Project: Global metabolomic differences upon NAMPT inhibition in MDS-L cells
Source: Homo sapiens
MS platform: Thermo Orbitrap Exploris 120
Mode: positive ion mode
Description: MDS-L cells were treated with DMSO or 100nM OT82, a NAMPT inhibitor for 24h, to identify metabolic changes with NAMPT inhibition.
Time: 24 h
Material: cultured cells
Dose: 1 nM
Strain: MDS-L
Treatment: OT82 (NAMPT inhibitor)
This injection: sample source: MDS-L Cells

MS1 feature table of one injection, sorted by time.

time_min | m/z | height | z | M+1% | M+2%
2.03 | 442.338 | 7.1e4 | - | - | -
2.03 | 392.288 | 6.6e4 | - | - | -
2.03 | 493.241 | 5.9e4 | - | - | -
2.03 | 415.194 | 4.9e4 | - | - | -
2.03 | 418.243 | 3.7e4 | - | - | -
2.03 | 400.748 | 3.3e4 | - | - | -
2.04 | 236.162 | 2.9e5 | - | - | -
2.04 | 227.164 | 2.3e5 | - | - | -
2.04 | 446.239 | 2.1e5 | - | - | -
2.04 | 209.154 | 1.6e5 | - | - | -
2.04 | 370.295 | 1.3e5 | - | - | -
2.04 | 140.068 | 1.1e5 | - | - | -
2.04 | 377.193 | 8.9e4 | - | - | -
2.04 | 158.964 | 8.1e4 | - | - | -
2.04 | 431.756 | 6.9e4 | - | - | -
2.04 | 133.101 | 5.9e4 | - | - | -
2.04 | 253.180 | 5.2e4 | - | - | -
2.04 | 293.172 | 1.0e5 | - | - | -
2.04 | 195.138 | 8.5e4 | - | - | -
2.04 | 411.236 | 5.3e4 | - | - | -
2.04 | 111.081 | 5.2e4 | - | - | -
2.04 | 311.184 | 5.0e4 | - | - | -
2.04 | 237.149 | 4.9e4 | - | - | -
2.04 | 294.228 | 4.2e4 | - | - | -
2.05 | 263.125 | 3.2e5 | - | - | -
2.05 | 213.600 | 1.8e5 | - | - | -
2.05 | 113.071 | 1.7e5 | - | - | -
2.05 | 277.128 | 1.2e5 | - | - | -
2.05 | 235.130 | 1.0e5 | - | - | -
2.05 | 731.542 | 8.5e4 | - | - | -
2.05 | 183.988 | 8.4e4 | - | - | -
2.05 | 335.183 | 8.2e4 | - | - | -
2.05 | 246.152 | 7.2e4 | - | - | -
2.05 | 439.231 | 7.1e4 | - | - | -
2.05 | 337.199 | 6.0e4 | - | - | -
2.05 | 375.178 | 4.8e4 | - | - | -
2.05 | 286.274 | 4.2e4 | - | - | -
2.05 | 271.227 | 4.1e4 | - | - | -
2.05 | 258.279 | 4.1e5 | 1 | 19 | -
2.05 | 313.237 | 3.1e5 | - | - | -
